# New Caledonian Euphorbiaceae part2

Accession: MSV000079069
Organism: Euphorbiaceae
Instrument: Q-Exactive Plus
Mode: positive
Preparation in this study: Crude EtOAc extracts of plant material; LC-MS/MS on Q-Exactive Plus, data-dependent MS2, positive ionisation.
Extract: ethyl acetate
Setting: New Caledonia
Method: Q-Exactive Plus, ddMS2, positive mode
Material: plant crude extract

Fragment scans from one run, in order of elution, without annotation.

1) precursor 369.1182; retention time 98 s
Peak m/z & I \\
177.0546 & 100 \\
145.0284 & 40 \\
207.0651 & 38 \\
175.0389 & 35 \\
139.0390 & 11 \\
81.0341 & 10 \\
147.0438 & 9 \\
189.1276 & 8 \\
85.0287 & 6 \\
178.0580 & 5 \\

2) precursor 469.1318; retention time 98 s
Peak m/z & I \\
317.0843 & 100 \\
469.1302 & 87 \\
337.0875 & 12 \\
229.0676 & 9 \\
318.0874 & 8 \\
175.0363 & 8 \\
185.0416 & 4 \\
199.9770 & 4 \\
91.0544 & 3 \\
185.9600 & 3 \\

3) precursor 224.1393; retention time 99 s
Peak m/z & I \\
84.0561 & 100 \\
224.1392 & 84 \\
62.0192 & 14 \\
95.0859 & 12 \\
178.1339 & 11 \\
110.0715 & 7 \\
85.0638 & 7 \\
165.0067 & 5 \\
99.0444 & 5 \\
206.1288 & 3 \\

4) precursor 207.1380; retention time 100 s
Peak m/z & I \\
95.0859 & 100 \\
123.0805 & 73 \\
149.0960 & 59 \\
207.1379 & 29 \\
119.0856 & 28 \\
161.1324 & 28 \\
189.1272 & 25 \\
147.0440 & 24 \\
119.0494 & 23 \\
107.0858 & 21 \\

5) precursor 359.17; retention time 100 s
Peak m/z & I \\
197.1172 & 100 \\
179.1065 & 56 \\
135.1168 & 29 \\
161.0964 & 11 \\
107.0855 & 9 \\
85.0287 & 8 \\
133.1012 & 8 \\
181.0858 & 6 \\
198.1211 & 6 \\
359.1668 & 2 \\

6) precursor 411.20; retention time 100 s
Peak m/z & I \\
411.1991 & 100 \\
153.0182 & 47 \\
154.0215 & 9 \\
177.0547 & 4 \\
222.1234 & 3 \\
323.0562 & 2 \\
156.0773 & 2 \\
180.1134 & 2 \\
237.0752 & 2 \\
203.0534 & 2 \\

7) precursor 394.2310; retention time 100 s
Peak m/z & I \\
394.2311 & 100 \\
63.9926 & 16 \\
390.3175 & 1 \\
150.0265 & 1 \\
79.0214 & 1 \\
149.0242 & 1 \\
190.9238 & 1 \\
167.0875 & 1 \\
274.9118 & 1 \\
124.9260 & 1 \\

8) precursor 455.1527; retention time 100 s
Peak m/z & I \\
455.1521 & 100 \\
323.1098 & 20 \\
333.0794 & 4 \\
324.1136 & 2 \\
275.0737 & 1 \\
121.0648 & 1 \\
153.0177 & 1 \\
53.9178 & 1 \\
177.0539 & 1 \\
345.7423 & 1 \\

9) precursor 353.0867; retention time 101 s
Peak m/z & I \\
217.0493 & 100 \\
177.0545 & 19 \\
245.0443 & 11 \\
218.0527 & 6 \\
293.0651 & 5 \\
275.0546 & 4 \\
219.0651 & 4 \\
202.0258 & 3 \\
145.0284 & 3 \\
247.0603 & 3 \\

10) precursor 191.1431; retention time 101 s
Peak m/z & I \\
191.1429 & 100 \\
107.0858 & 13 \\
173.1324 & 11 \\
121.1013 & 7 \\
69.0341 & 7 \\
133.1012 & 7 \\
135.0804 & 7 \\
83.0496 & 6 \\
131.0856 & 4 \\
149.1324 & 4 \\

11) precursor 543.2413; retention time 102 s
Peak m/z & I \\
543.2413 & 100 \\
335.0947 & 30 \\
333.0789 & 8 \\
411.1980 & 6 \\
336.0979 & 2 \\
275.0734 & 2 \\
203.0526 & 1 \\
504.0770 & 1 \\

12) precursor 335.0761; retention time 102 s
Peak m/z & I \\
217.0494 & 100 \\
275.0550 & 38 \\
63.9113 & 30 \\
229.0493 & 10 \\
218.0524 & 8 \\
163.0384 & 7 \\
247.0598 & 4 \\
245.0455 & 4 \\
203.0703 & 4 \\
233.0437 & 3 \\

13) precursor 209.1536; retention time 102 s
Peak m/z & I \\
135.1168 & 100 \\
151.1117 & 86 \\
107.0858 & 61 \\
191.1430 & 58 \\
121.1013 & 44 \\
203.9383 & 44 \\
95.0859 & 39 \\
209.1535 & 37 \\
133.1011 & 32 \\
149.1323 & 31 \\

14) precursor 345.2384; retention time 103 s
Peak m/z & I \\
114.0915 & 100 \\
228.1591 & 60 \\
327.2274 & 19 \\
245.1858 & 16 \\
132.1018 & 16 \\
227.1749 & 8 \\
96.0812 & 7 \\
137.0597 & 7 \\
115.0755 & 4 \\
115.0943 & 4 \\

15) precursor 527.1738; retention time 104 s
Peak m/z & I \\
527.1727 & 100 \\
177.0545 & 18 \\
289.9865 & 2 \\
145.0280 & 2 \\
153.9902 & 1 \\
333.6595 & 1 \\
207.0636 & 1 \\
255.0784 & 1 \\
295.9594 & 1 \\
137.1559 & 1 \\

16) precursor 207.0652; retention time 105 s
Peak m/z & I \\
119.0492 & 100 \\
147.0439 & 92 \\
175.0387 & 76 \\
91.0546 & 46 \\
184.9691 & 30 \\
207.0651 & 23 \\
192.0414 & 14 \\
161.1319 & 13 \\
179.0703 & 12 \\
149.0959 & 12 \\

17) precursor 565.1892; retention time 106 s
Peak m/z & I \\
206.0546 & 100 \\
203.0524 & 37 \\
185.0419 & 20 \\
355.1130 & 19 \\
207.0621 & 13 \\
113.0212 & 12 \\
202.0602 & 12 \\
565.1912 & 9 \\
201.0369 & 9 \\
95.0104 & 4 \\

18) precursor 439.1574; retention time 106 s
Peak m/z & I \\
439.1565 & 100 \\
307.1144 & 13 \\
308.1165 & 1 \\
213.0536 & 1 \\
304.9457 & 1 \\
73.0438 & 1 \\
114.0915 & 1 \\

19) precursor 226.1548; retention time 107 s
Peak m/z & I \\
100.0508 & 100 \\
158.0922 & 29 \\
140.0817 & 18 \\
69.0704 & 15 \\
64.0705 & 5 \\
84.0560 & 3 \\
226.1551 & 3 \\
139.1116 & 3 \\
168.1127 & 3 \\
101.0537 & 2 \\

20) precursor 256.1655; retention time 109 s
Peak m/z & I \\
170.0923 & 100 \\
188.1028 & 57 \\
69.0704 & 19 \\
256.1652 & 17 \\
128.0818 & 15 \\
110.0714 & 5 \\
171.0960 & 5 \\
189.1064 & 3 \\
196.1444 & 2 \\
134.9560 & 2 \\

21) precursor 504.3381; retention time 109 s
Peak m/z & I \\
89.0601 & 100 \\
133.0856 & 28 \\
87.0447 & 4 \\
218.0322 & 3 \\
85.0416 & 3 \\
329.3843 & 2 \\
455.0375 & 2 \\
353.1219 & 2 \\
340.0212 & 2 \\
244.8698 & 2 \\

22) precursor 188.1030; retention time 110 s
Peak m/z & I \\
170.0923 & 100 \\
188.1030 & 24 \\
128.0819 & 15 \\
110.0715 & 15 \\
161.0958 & 5 \\
111.0794 & 5 \\
171.0960 & 4 \\
86.0605 & 4 \\
161.0596 & 4 \\
142.0975 & 3 \\

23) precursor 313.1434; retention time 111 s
Peak m/z & I \\
151.0752 & 100 \\
137.0597 & 50 \\
189.0909 & 50 \\
151.0393 & 19 \\
129.0701 & 14 \\
119.0494 & 14 \\
157.0648 & 14 \\
123.1172 & 14 \\
253.1221 & 13 \\
249.0913 & 10 \\

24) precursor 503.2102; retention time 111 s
Peak m/z & I \\
317.0841 & 100 \\
503.2080 & 17 \\
209.1144 & 11 \\
318.0881 & 10 \\
229.0682 & 4 \\
335.0946 & 2 \\

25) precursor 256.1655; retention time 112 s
Peak m/z & I \\
170.0923 & 100 \\
188.1029 & 56 \\
69.0705 & 21 \\
256.1651 & 15 \\
128.0818 & 13 \\
134.9562 & 9 \\
110.0715 & 6 \\
178.9462 & 4 \\
171.0958 & 4 \\
150.9510 & 4 \\

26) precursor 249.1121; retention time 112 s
Peak m/z & I \\
249.1118 & 100 \\
159.0803 & 82 \\
187.0752 & 60 \\
131.0855 & 38 \\
204.0779 & 37 \\
189.0907 & 30 \\
161.0960 & 25 \\
129.0699 & 23 \\
231.1013 & 21 \\
171.0801 & 20 \\

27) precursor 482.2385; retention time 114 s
Peak m/z & I \\
193.0858 & 100 \\
211.0963 & 71 \\
167.0701 & 12 \\
177.0545 & 7 \\
165.0910 & 7 \\
133.0647 & 7 \\
194.0891 & 6 \\
105.0701 & 6 \\
212.0998 & 6 \\
151.0752 & 5 \\

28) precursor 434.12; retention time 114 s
Peak m/z & I \\
283.0599 & 100 \\
313.0703 & 74 \\
284.0633 & 39 \\
314.0738 & 33 \\
337.0703 & 29 \\
323.0911 & 22 \\
309.0749 & 18 \\
349.0703 & 15 \\
338.0740 & 15 \\
361.0702 & 12 \\

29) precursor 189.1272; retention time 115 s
Peak m/z & I \\
189.1272 & 100 \\
171.1166 & 73 \\
147.1167 & 31 \\
156.0932 & 30 \\
145.1010 & 19 \\
119.0856 & 16 \\
159.1165 & 15 \\
174.1039 & 15 \\
147.0806 & 10 \\
144.9469 & 9 \\

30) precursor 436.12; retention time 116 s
Peak m/z & I \\
315.0760 & 100 \\
285.0655 & 74 \\
284.0632 & 42 \\
283.0598 & 38 \\
314.0736 & 37 \\
339.0762 & 37 \\
313.0702 & 32 \\
325.0972 & 24 \\
399.0974 & 22 \\
316.0782 & 19 \\

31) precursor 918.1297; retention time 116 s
Peak m/z & I \\
649.0427 & 100 \\
650.0471 & 65 \\
636.0345 & 62 \\
621.0486 & 60 \\
679.0528 & 54 \\
678.0441 & 51 \\
622.0535 & 48 \\
608.0400 & 44 \\
607.0328 & 43 \\
397.0000 & 43 \\

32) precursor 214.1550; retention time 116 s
Peak m/z & I \\
100.0873 & 100 \\
168.1496 & 99 \\
69.0705 & 45 \\
128.0820 & 20 \\
146.0925 & 18 \\
58.0659 & 12 \\
214.1550 & 10 \\
169.1534 & 7 \\
84.0813 & 7 \\
128.1184 & 6 \\

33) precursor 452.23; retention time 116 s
Peak m/z & I \\
193.0859 & 100 \\
211.0965 & 89 \\
147.0438 & 13 \\
167.0701 & 11 \\
179.0703 & 9 \\
313.0707 & 7 \\
137.0596 & 6 \\
133.0645 & 6 \\
194.0889 & 6 \\
151.0751 & 6 \\

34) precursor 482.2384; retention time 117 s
Peak m/z & I \\
193.0858 & 100 \\
211.0963 & 75 \\
167.0701 & 12 \\
194.0890 & 7 \\
177.0545 & 7 \\
165.0910 & 7 \\
133.0648 & 6 \\
212.0996 & 6 \\
105.0700 & 5 \\
149.0596 & 5 \\

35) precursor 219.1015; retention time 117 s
Peak m/z & I \\
189.0908 & 100 \\
174.0674 & 46 \\
219.1014 & 44 \\
201.0909 & 40 \\
159.0804 & 31 \\
131.0856 & 25 \\
159.0064 & 19 \\
157.0646 & 18 \\
141.0698 & 17 \\
169.0647 & 16 \\

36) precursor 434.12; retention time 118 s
Peak m/z & I \\
313.0703 & 100 \\
283.0597 & 87 \\
314.0737 & 41 \\
284.0637 & 34 \\
337.0701 & 27 \\
323.0908 & 26 \\
397.0918 & 18 \\
338.0736 & 14 \\
379.0809 & 14 \\
309.0747 & 10 \\

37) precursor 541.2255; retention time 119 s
Peak m/z & I \\
541.2250 & 100 \\
409.1823 & 12 \\
410.1862 & 2 \\
333.0799 & 1 \\
391.1213 & 1 \\
317.0837 & 1 \\

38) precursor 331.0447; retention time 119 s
Peak m/z & I \\
299.0181 & 100 \\
316.0207 & 54 \\
331.0443 & 53 \\
271.0229 & 15 \\
300.0222 & 14 \\
317.0215 & 5 \\
315.0856 & 3 \\
300.9984 & 2 \\

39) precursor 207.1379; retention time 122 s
Peak m/z & I \\
163.1116 & 100 \\
121.0649 & 43 \\
133.0648 & 25 \\
69.0341 & 21 \\
119.0492 & 17 \\
123.0805 & 16 \\
207.1376 & 15 \\
147.0438 & 13 \\
175.0388 & 12 \\
184.9690 & 11 \\

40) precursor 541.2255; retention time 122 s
Peak m/z & I \\
541.2252 & 100 \\
409.1832 & 12 \\
335.0957 & 5 \\

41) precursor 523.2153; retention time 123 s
Peak m/z & I \\
523.2154 & 100 \\
335.0948 & 25 \\
391.1725 & 3 \\
336.0961 & 2 \\
154.0514 & 2 \\
85.0289 & 2 \\
275.0719 & 2 \\
415.9259 & 2 \\
88.9322 & 2 \\
63.0397 & 2 \\

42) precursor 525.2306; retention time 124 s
Peak m/z & I \\
525.2302 & 100 \\
335.0942 & 17 \\
393.1875 & 9 \\
333.0785 & 6 \\
275.0731 & 3 \\
295.0599 & 2 \\
325.0704 & 2 \\
317.0847 & 1 \\
336.0979 & 1 \\
394.1920 & 1 \\

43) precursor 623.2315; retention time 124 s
Peak m/z & I \\
234.0860 & 100 \\
413.1570 & 30 \\
203.0523 & 22 \\
235.0931 & 17 \\
232.0706 & 13 \\
233.0781 & 10 \\
201.0367 & 9 \\
185.0423 & 8 \\
219.0628 & 7 \\
623.2306 & 7 \\

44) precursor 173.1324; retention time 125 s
Peak m/z & I \\
173.1324 & 100 \\
131.0856 & 25 \\
158.1089 & 21 \\
145.1011 & 14 \\
119.0856 & 5 \\
143.0854 & 3 \\
111.0441 & 3 \\
155.0703 & 3 \\
144.0935 & 2 \\
101.0599 & 2 \\

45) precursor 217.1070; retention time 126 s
Peak m/z & I \\
155.0702 & 100 \\
111.0443 & 66 \\
173.0807 & 41 \\
217.1068 & 21 \\
83.0496 & 19 \\
101.0600 & 14 \\
157.0108 & 11 \\
55.0549 & 9 \\
89.0601 & 8 \\
127.0755 & 7 \\

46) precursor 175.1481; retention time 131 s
Peak m/z & I \\
175.1480 & 100 \\
119.0856 & 63 \\
133.1012 & 54 \\
105.0701 & 13 \\
69.0705 & 11 \\
147.1167 & 11 \\
81.0703 & 6 \\
107.0858 & 5 \\
95.0858 & 4 \\
55.0549 & 4 \\

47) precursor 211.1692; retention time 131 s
Peak m/z & I \\
109.1014 & 100 \\
135.1168 & 72 \\
95.0859 & 30 \\
121.1014 & 21 \\
107.0857 & 21 \\
119.0857 & 19 \\
137.0961 & 18 \\
133.1012 & 17 \\
69.0705 & 17 \\
175.1481 & 17 \\

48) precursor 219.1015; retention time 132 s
Peak m/z & I \\
189.0908 & 100 \\
174.0675 & 47 \\
219.1013 & 41 \\
201.0908 & 35 \\
159.0803 & 28 \\
131.0855 & 27 \\
157.0647 & 18 \\
141.0697 & 15 \\
169.0645 & 15 \\
129.0698 & 14 \\

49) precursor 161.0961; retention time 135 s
Peak m/z & I \\
133.1012 & 100 \\
105.0702 & 44 \\
161.0960 & 43 \\
91.0546 & 12 \\
119.0857 & 6 \\
134.1045 & 6 \\
131.0857 & 5 \\
93.0703 & 4 \\
146.0725 & 3 \\
133.0652 & 3 \\

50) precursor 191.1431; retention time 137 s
Peak m/z & I \\
191.1430 & 100 \\
147.1169 & 17 \\
121.0649 & 12 \\
133.1012 & 11 \\
173.1325 & 10 \\
69.0705 & 9 \\
149.1325 & 9 \\
107.0859 & 9 \\
121.1013 & 7 \\
135.0805 & 6 \\

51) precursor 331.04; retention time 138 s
Peak m/z & I \\
299.0185 & 100 \\
331.0447 & 55 \\
316.0212 & 52 \\
271.0235 & 15 \\
300.0228 & 11 \\
114.0916 & 5 \\
317.0246 & 4 \\
315.0133 & 3 \\
253.0128 & 2 \\

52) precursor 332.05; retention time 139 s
Peak m/z & I \\
299.0184 & 100 \\
316.0211 & 56 \\
300.0219 & 37 \\
332.0477 & 21 \\
317.0244 & 18 \\
271.0235 & 18 \\
272.0266 & 5 \\
301.0259 & 3 \\
300.9967 & 3 \\
253.0133 & 3 \\

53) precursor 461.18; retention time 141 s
Peak m/z & I \\
234.0859 & 100 \\
114.0914 & 39 \\
219.0618 & 11 \\
209.1646 & 7 \\
235.0896 & 4 \\
311.0544 & 4 \\
313.0715 & 3 \\
234.1097 & 3 \\
323.0900 & 3 \\
203.0673 & 3 \\

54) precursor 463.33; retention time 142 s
Peak m/z & I \\
463.3254 & 100 \\
331.0450 & 10 \\
114.0916 & 6 \\
299.0190 & 3 \\
301.0692 & 1 \\
316.0221 & 1 \\
332.0489 & 1 \\
209.1646 & 1 \\
228.1595 & 1 \\

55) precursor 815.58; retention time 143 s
Peak m/z & I \\
814.5771 & 100 \\
815.5805 & 97 \\

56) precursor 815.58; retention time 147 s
Peak m/z & I \\
815.5797 & 100 \\
64.0802 & 8 \\
64.0831 & 4 \\
64.0755 & 3 \\
644.7402 & 1 \\
554.5840 & 1 \\
145.8729 & 1 \\
759.5057 & 1 \\
206.7910 & 1 \\
418.3015 & 1 \\

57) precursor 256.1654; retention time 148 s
Peak m/z & I \\
86.0353 & 100 \\
154.0973 & 48 \\
156.0766 & 37 \\
69.0704 & 34 \\
188.1028 & 21 \\
134.9559 & 7 \\
256.1649 & 7 \\
64.0050 & 4 \\
150.9511 & 4 \\
178.9457 & 3 \\

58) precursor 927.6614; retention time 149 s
Peak m/z & I \\
927.6607 & 100 \\

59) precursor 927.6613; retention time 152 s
Peak m/z & I \\
927.6602 & 100 \\
64.3959 & 2 \\
64.3922 & 2 \\

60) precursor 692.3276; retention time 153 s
Peak m/z & I \\
167.0700 & 100 \\
211.0962 & 30 \\
181.0856 & 24 \\
177.0543 & 13 \\
149.0595 & 13 \\
193.0857 & 11 \\
209.0806 & 10 \\
168.0734 & 4 \\
153.0908 & 4 \\
121.0646 & 3 \\

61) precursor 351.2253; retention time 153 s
Peak m/z & I \\
351.2247 & 100 \\
114.0914 & 20 \\
63.9182 & 9 \\
98.0968 & 1 \\
79.0217 & 1 \\
96.0811 & 1 \\
273.9265 & 1 \\
228.1602 & 1 \\
209.1642 & 1 \\
333.1637 & 1 \\

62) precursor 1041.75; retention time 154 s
Peak m/z & I \\
1041.7474 & 100 \\
1040.7452 & 84 \\

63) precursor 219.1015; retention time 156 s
Peak m/z & I \\
189.0908 & 100 \\
174.0673 & 50 \\
201.0908 & 42 \\
219.1013 & 39 \\
131.0854 & 30 \\
159.0803 & 29 \\
157.0647 & 19 \\
141.0698 & 18 \\
186.0673 & 15 \\
169.0644 & 14 \\

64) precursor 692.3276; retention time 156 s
Peak m/z & I \\
167.0700 & 100 \\
211.0961 & 27 \\
181.0855 & 24 \\
149.0595 & 13 \\
177.0544 & 13 \\
193.0856 & 10 \\
209.0807 & 9 \\
168.0737 & 4 \\
121.0649 & 3 \\
153.0904 & 3 \\

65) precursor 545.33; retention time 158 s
Peak m/z & I \\
545.3287 & 100 \\
365.2656 & 85 \\
203.0524 & 15 \\
366.2695 & 12 \\
63.9272 & 10 \\
114.0915 & 9 \\
383.2746 & 8 \\
63.9234 & 7 \\
177.0546 & 4 \\

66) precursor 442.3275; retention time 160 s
Peak m/z & I \\
114.0914 & 100 \\
228.1590 & 32 \\
341.2424 & 11 \\
245.1855 & 10 \\
227.1749 & 9 \\
209.1643 & 5 \\
358.2695 & 5 \\
132.1017 & 5 \\
340.2589 & 4 \\
96.0811 & 4 \\

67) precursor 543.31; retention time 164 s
Peak m/z & I \\
543.3138 & 100 \\
363.2502 & 41 \\
203.0521 & 8 \\
513.3029 & 7 \\
381.2610 & 6 \\
364.2537 & 5 \\
114.0914 & 2 \\
81.0703 & 1 \\
213.2556 & 1 \\
514.3088 & 1 \\

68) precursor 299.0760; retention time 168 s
Peak m/z & I \\
153.0179 & 100 \\
114.0912 & 5 \\
111.0443 & 4 \\
154.0220 & 3 \\
95.0859 & 3 \\
69.0705 & 2 \\
239.8295 & 2 \\
74.0067 & 2 \\
142.9817 & 2 \\

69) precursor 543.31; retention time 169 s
Peak m/z & I \\
543.3134 & 100 \\
363.2506 & 41 \\
203.0521 & 8 \\
381.2613 & 6 \\
114.0916 & 6 \\
364.2530 & 5 \\
333.2429 & 2 \\
60.0561 & 2 \\
228.1574 & 2 \\
226.1907 & 2 \\

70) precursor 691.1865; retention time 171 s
Peak m/z & I \\
177.0543 & 100 \\
145.0282 & 44 \\
178.0577 & 5 \\
149.0593 & 3 \\

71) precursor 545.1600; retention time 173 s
Peak m/z & I \\
317.0837 & 100 \\
545.1606 & 52 \\
251.0689 & 11 \\
114.0915 & 8 \\
413.1199 & 6 \\
365.2644 & 5 \\
177.0545 & 5 \\
229.0679 & 4 \\
185.0429 & 4 \\
318.0884 & 3 \\

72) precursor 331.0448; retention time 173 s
Peak m/z & I \\
299.0180 & 100 \\
331.0440 & 56 \\
316.0206 & 51 \\
271.0230 & 14 \\
300.0224 & 10 \\
315.0128 & 7 \\
317.0237 & 5 \\
253.0119 & 2 \\

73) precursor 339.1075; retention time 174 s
Peak m/z & I \\
177.0544 & 100 \\
145.0283 & 40 \\
81.0339 & 20 \\
109.0285 & 8 \\
85.0289 & 6 \\
178.0581 & 5 \\
69.0340 & 4 \\
121.1014 & 2 \\
321.0968 & 2 \\
146.0321 & 2 \\

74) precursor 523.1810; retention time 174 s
Peak m/z & I \\
177.0544 & 100 \\
145.0283 & 25 \\
169.0492 & 20 \\
184.0728 & 17 \\
178.0577 & 3 \\
185.0794 & 3 \\
114.0912 & 3 \\
81.0338 & 2 \\

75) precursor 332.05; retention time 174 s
Peak m/z & I \\
299.0182 & 100 \\
316.0209 & 55 \\
300.0217 & 36 \\
332.0476 & 21 \\
317.0242 & 20 \\
271.0232 & 18 \\
272.0272 & 5 \\
283.9947 & 3 \\
253.0122 & 3 \\
301.0256 & 3 \\

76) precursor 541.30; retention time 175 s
Peak m/z & I \\
541.2978 & 100 \\
361.2359 & 12 \\
379.2457 & 6 \\
511.2864 & 2 \\
114.0909 & 1 \\
229.9447 & 1 \\
388.1102 & 1 \\
253.2634 & 1 \\
93.0120 & 1 \\
171.1712 & 1 \\

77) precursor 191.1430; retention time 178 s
Peak m/z & I \\
191.1428 & 100 \\
133.1011 & 79 \\
173.1323 & 64 \\
109.1013 & 62 \\
135.0803 & 45 \\
107.0857 & 43 \\
121.1012 & 37 \\
131.0855 & 34 \\
149.1323 & 27 \\
147.1167 & 16 \\

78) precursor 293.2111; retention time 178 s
Peak m/z & I \\
119.0856 & 100 \\
81.0703 & 91 \\
95.0859 & 67 \\
105.0702 & 62 \\
107.0855 & 47 \\
67.0549 & 47 \\
91.0545 & 46 \\
109.1014 & 44 \\
93.0699 & 42 \\
133.1009 & 40 \\

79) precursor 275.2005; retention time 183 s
Peak m/z & I \\
133.1010 & 100 \\
275.1997 & 99 \\
147.1166 & 75 \\
119.0854 & 72 \\
105.0701 & 68 \\
91.0545 & 43 \\
81.0703 & 34 \\
95.0857 & 31 \\
93.0702 & 27 \\
107.0856 & 26 \\

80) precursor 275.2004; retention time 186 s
Peak m/z & I \\
275.2000 & 100 \\
133.1010 & 93 \\
147.1166 & 74 \\
105.0700 & 72 \\
119.0856 & 65 \\
63.9077 & 63 \\
91.0544 & 41 \\
81.0702 & 40 \\
95.0858 & 32 \\
107.0858 & 29 \\

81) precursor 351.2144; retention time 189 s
Peak m/z & I \\
351.2136 & 100 \\
79.0215 & 11 \\
273.9257 & 10 \\
107.0860 & 9 \\
81.0703 & 9 \\
93.0699 & 9 \\
121.1013 & 8 \\
333.2002 & 7 \\
69.0703 & 7 \\
146.1051 & 7 \\

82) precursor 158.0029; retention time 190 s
Peak m/z & I \\
106.9921 & 100 \\
125.0025 & 97 \\
128.9507 & 35 \\
97.0079 & 28 \\
55.9351 & 27 \\
78.9975 & 19 \\
135.9453 & 17 \\
115.9642 & 10 \\
146.9612 & 10 \\
117.9595 & 7 \\

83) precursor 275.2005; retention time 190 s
Peak m/z & I \\
133.1011 & 100 \\
105.0700 & 91 \\
275.2002 & 85 \\
147.1166 & 80 \\
119.0855 & 76 \\
81.0703 & 65 \\
107.0857 & 57 \\
91.0544 & 55 \\
95.0858 & 50 \\
93.0703 & 39 \\

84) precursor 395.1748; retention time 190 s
Peak m/z & I \\
98.0967 & 100 \\
311.1166 & 49 \\
182.1537 & 15 \\
312.1192 & 4 \\
233.1535 & 3 \\
96.0810 & 3 \\
99.0999 & 3 \\
294.0895 & 3 \\
57.0705 & 2 \\

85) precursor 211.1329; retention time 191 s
Peak m/z & I \\
147.1167 & 100 \\
81.0703 & 98 \\
119.0856 & 59 \\
105.0701 & 57 \\
123.1168 & 46 \\
91.0545 & 45 \\
67.0548 & 41 \\
121.1012 & 39 \\
157.1010 & 38 \\
97.0651 & 28 \\

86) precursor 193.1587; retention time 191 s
Peak m/z & I \\
193.1586 & 100 \\
135.1167 & 94 \\
109.1013 & 85 \\
175.1481 & 76 \\
137.0959 & 68 \\
123.0805 & 62 \\
119.0855 & 55 \\
121.1013 & 50 \\
133.1010 & 42 \\
95.0858 & 40 \\

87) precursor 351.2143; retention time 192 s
Peak m/z & I \\
351.2138 & 100 \\
79.0216 & 6 \\
273.9256 & 5 \\
81.0704 & 5 \\
69.0703 & 5 \\
93.0703 & 4 \\
333.1974 & 4 \\
315.1804 & 4 \\
133.1012 & 3 \\
79.0545 & 3 \\

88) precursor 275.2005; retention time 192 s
Peak m/z & I \\
133.1011 & 100 \\
81.0704 & 96 \\
119.0856 & 94 \\
105.0700 & 93 \\
275.2008 & 82 \\
147.1167 & 78 \\
91.0546 & 63 \\
95.0858 & 62 \\
93.0702 & 58 \\
67.0548 & 54 \\

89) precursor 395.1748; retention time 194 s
Peak m/z & I \\
98.0967 & 100 \\
311.1167 & 54 \\
182.1537 & 18 \\
312.1197 & 5 \\
99.0998 & 3 \\
96.0809 & 3 \\
294.0883 & 3 \\
395.1709 & 3 \\

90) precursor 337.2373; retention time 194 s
Peak m/z & I \\
135.0803 & 100 \\
95.0859 & 41 \\
107.0857 & 39 \\
121.1012 & 38 \\
81.0703 & 36 \\
109.1013 & 36 \\
337.2377 & 33 \\
147.1171 & 31 \\
133.1007 & 29 \\
135.1171 & 28 \\

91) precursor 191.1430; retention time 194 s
Peak m/z & I \\
191.1427 & 100 \\
107.0857 & 89 \\
121.1012 & 79 \\
109.1013 & 79 \\
173.1322 & 59 \\
131.0854 & 48 \\
133.1010 & 47 \\
71.0496 & 37 \\
147.1166 & 33 \\
105.0701 & 30 \\

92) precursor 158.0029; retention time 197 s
Peak m/z & I \\
106.9922 & 100 \\
125.0025 & 92 \\
128.9507 & 33 \\
97.0079 & 28 \\
55.9351 & 25 \\
78.9975 & 19 \\
135.9452 & 18 \\
115.9642 & 11 \\
146.9612 & 8 \\
117.9596 & 7 \\

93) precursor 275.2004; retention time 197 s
Peak m/z & I \\
133.1010 & 100 \\
275.1998 & 96 \\
105.0701 & 92 \\
119.0856 & 87 \\
147.1165 & 76 \\
81.0703 & 58 \\
202.0859 & 53 \\
95.0857 & 45 \\
93.0702 & 43 \\
107.0858 & 42 \\

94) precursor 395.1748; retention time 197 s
Peak m/z & I \\
98.0967 & 100 \\
311.1167 & 46 \\
182.1537 & 16 \\
312.1173 & 4 \\
99.1000 & 3 \\
96.0811 & 3 \\
57.0705 & 2 \\

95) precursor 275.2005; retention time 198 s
Peak m/z & I \\
133.1011 & 100 \\
105.0701 & 89 \\
147.1167 & 79 \\
275.2002 & 74 \\
119.0856 & 69 \\
81.0703 & 51 \\
91.0546 & 44 \\
107.0858 & 42 \\
95.0858 & 42 \\
93.0702 & 42 \\

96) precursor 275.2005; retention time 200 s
Peak m/z & I \\
133.1012 & 100 \\
275.2003 & 70 \\
105.0702 & 67 \\
119.0856 & 61 \\
147.1168 & 56 \\
91.0547 & 39 \\
81.0704 & 36 \\
107.0858 & 35 \\
145.1012 & 29 \\
93.0703 & 28 \\

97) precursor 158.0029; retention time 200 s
Peak m/z & I \\
106.9923 & 100 \\
125.0027 & 91 \\
128.9509 & 34 \\
97.0080 & 28 \\
55.9351 & 26 \\
78.9976 & 19 \\
135.9454 & 16 \\
115.9643 & 10 \\
146.9613 & 9 \\
117.9597 & 8 \\

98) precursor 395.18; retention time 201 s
Peak m/z & I \\
98.0967 & 100 \\
311.1167 & 54 \\
182.1540 & 14 \\
332.2317 & 5 \\
312.1198 & 5 \\
64.9343 & 4 \\
109.1014 & 4 \\
96.0811 & 3 \\
99.1000 & 3 \\
196.1442 & 3 \\

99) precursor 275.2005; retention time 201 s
Peak m/z & I \\
133.1012 & 100 \\
105.0702 & 89 \\
119.0856 & 86 \\
275.2003 & 79 \\
147.1167 & 67 \\
91.0546 & 57 \\
81.0704 & 57 \\
93.0703 & 48 \\
95.0859 & 45 \\
107.0857 & 35 \\

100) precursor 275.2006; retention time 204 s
Peak m/z & I \\
275.2003 & 100 \\
133.1012 & 88 \\
119.0857 & 82 \\
147.1167 & 81 \\
105.0701 & 75 \\
81.0704 & 47 \\
91.0546 & 44 \\
93.0703 & 36 \\
95.0859 & 35 \\
107.0859 & 31 \\

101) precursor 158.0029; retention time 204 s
Peak m/z & I \\
106.9922 & 100 \\
125.0026 & 95 \\
128.9508 & 32 \\
97.0080 & 29 \\
55.9351 & 24 \\
78.9975 & 20 \\
135.9453 & 16 \\
115.9642 & 12 \\
146.9612 & 9 \\
117.9596 & 7 \\

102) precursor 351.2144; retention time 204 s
Peak m/z & I \\
351.2138 & 100 \\
121.1017 & 3 \\
95.0859 & 3 \\
293.1614 & 3 \\
107.0861 & 3 \\
67.0547 & 3 \\
93.0702 & 3 \\
265.1651 & 3 \\
81.0701 & 3 \\
131.0859 & 2 \\

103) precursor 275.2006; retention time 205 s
Peak m/z & I \\
105.0701 & 100 \\
133.1011 & 95 \\
275.2002 & 91 \\
147.1168 & 88 \\
119.0857 & 83 \\
91.0546 & 58 \\
95.0859 & 53 \\
81.0704 & 50 \\
93.0703 & 50 \\
67.0548 & 40 \\

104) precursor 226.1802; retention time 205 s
Peak m/z & I \\
180.1745 & 100 \\
83.0860 & 73 \\
81.0703 & 62 \\
163.1480 & 58 \\
95.0858 & 54 \\
97.1015 & 51 \\
107.0858 & 50 \\
121.1013 & 42 \\
226.1799 & 33 \\
69.0704 & 30 \\

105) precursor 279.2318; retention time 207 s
Peak m/z & I \\
95.0858 & 100 \\
81.0703 & 98 \\
67.0548 & 75 \\
109.1013 & 55 \\
69.0704 & 40 \\
149.0231 & 35 \\
93.0702 & 32 \\
121.1013 & 29 \\
135.1167 & 28 \\
107.0857 & 26 \\

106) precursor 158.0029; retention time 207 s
Peak m/z & I \\
106.9921 & 100 \\
125.0025 & 98 \\
128.9507 & 35 \\
97.0079 & 29 \\
55.9350 & 26 \\
78.9975 & 19 \\
135.9452 & 16 \\
115.9642 & 11 \\
146.9611 & 8 \\
117.9595 & 7 \\

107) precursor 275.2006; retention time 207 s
Peak m/z & I \\
275.2000 & 100 \\
133.1011 & 90 \\
147.1166 & 89 \\
105.0701 & 85 \\
119.0856 & 84 \\
81.0703 & 51 \\
91.0545 & 41 \\
93.0702 & 38 \\
95.0858 & 37 \\
145.1011 & 33 \\

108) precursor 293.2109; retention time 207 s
Peak m/z & I \\
81.0703 & 100 \\
95.0859 & 78 \\
275.2006 & 61 \\
93.0702 & 57 \\
107.0856 & 57 \\
67.0548 & 55 \\
105.0701 & 51 \\
119.0855 & 50 \\
121.1012 & 45 \\
109.1013 & 44 \\

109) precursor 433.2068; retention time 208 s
Peak m/z & I \\
155.0701 & 100 \\
111.0442 & 26 \\
173.0807 & 20 \\
83.0496 & 10 \\
217.1068 & 9 \\
55.0549 & 8 \\
127.0754 & 7 \\
156.0737 & 6 \\
129.0545 & 4 \\
83.0858 & 3 \\

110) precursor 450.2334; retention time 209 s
Peak m/z & I \\
155.0702 & 100 \\
173.0807 & 25 \\
111.0442 & 15 \\
217.1070 & 15 \\
433.2068 & 6 \\
156.0738 & 5 \\
83.0497 & 3 \\
127.0757 & 3 \\
389.1798 & 3 \\
83.0860 & 3 \\

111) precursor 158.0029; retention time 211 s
Peak m/z & I \\
106.9921 & 100 \\
125.0025 & 96 \\
128.9507 & 31 \\
97.0078 & 30 \\
55.9350 & 25 \\
78.9974 & 20 \\
135.9452 & 15 \\
115.9641 & 12 \\
117.9595 & 8 \\
146.9611 & 7 \\

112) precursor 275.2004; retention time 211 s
Peak m/z & I \\
133.1010 & 100 \\
275.1999 & 99 \\
105.0700 & 89 \\
119.0854 & 83 \\
147.1165 & 72 \\
81.0703 & 56 \\
91.0546 & 47 \\
107.0858 & 46 \\
95.0858 & 46 \\
93.0702 & 40 \\

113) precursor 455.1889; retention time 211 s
Peak m/z & I \\
455.1886 & 100 \\
364.1106 & 3 \\
93.0703 & 3 \\
441.4670 & 3 \\
309.7793 & 3 \\
236.1216 & 2 \\
67.9767 & 2 \\

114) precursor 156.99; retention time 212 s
Peak m/z & I \\
125.0025 & 100 \\
106.9921 & 96 \\
115.9641 & 53 \\
97.0079 & 28 \\
78.9974 & 18 \\
74.9380 & 16 \\
133.9745 & 9 \\
126.9553 & 6 \\
92.9484 & 5 \\
53.9398 & 4 \\

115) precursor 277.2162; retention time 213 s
Peak m/z & I \\
93.0702 & 100 \\
107.0857 & 71 \\
81.0703 & 69 \\
95.0859 & 55 \\
79.0547 & 54 \\
135.1167 & 52 \\
121.1013 & 52 \\
277.2155 & 51 \\
67.0548 & 50 \\
69.0705 & 36 \\

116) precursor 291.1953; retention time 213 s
Peak m/z & I \\
81.0703 & 100 \\
119.0856 & 65 \\
291.1959 & 59 \\
95.0858 & 55 \\
109.1015 & 52 \\
107.0857 & 43 \\
55.0549 & 41 \\
93.0700 & 41 \\
135.0797 & 39 \\
69.0705 & 38 \\

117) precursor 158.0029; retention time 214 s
Peak m/z & I \\
106.9922 & 100 \\
125.0026 & 91 \\
128.9508 & 32 \\
97.0080 & 26 \\
55.9351 & 25 \\
78.9975 & 19 \\
135.9453 & 16 \\
115.9643 & 11 \\
146.9613 & 8 \\
117.9597 & 7 \\

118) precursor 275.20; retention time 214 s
Peak m/z & I \\
133.1012 & 100 \\
275.2004 & 89 \\
105.0701 & 79 \\
119.0857 & 75 \\
81.0703 & 61 \\
147.1167 & 57 \\
91.0546 & 47 \\
93.0703 & 39 \\
107.0858 & 35 \\
95.0859 & 34 \\
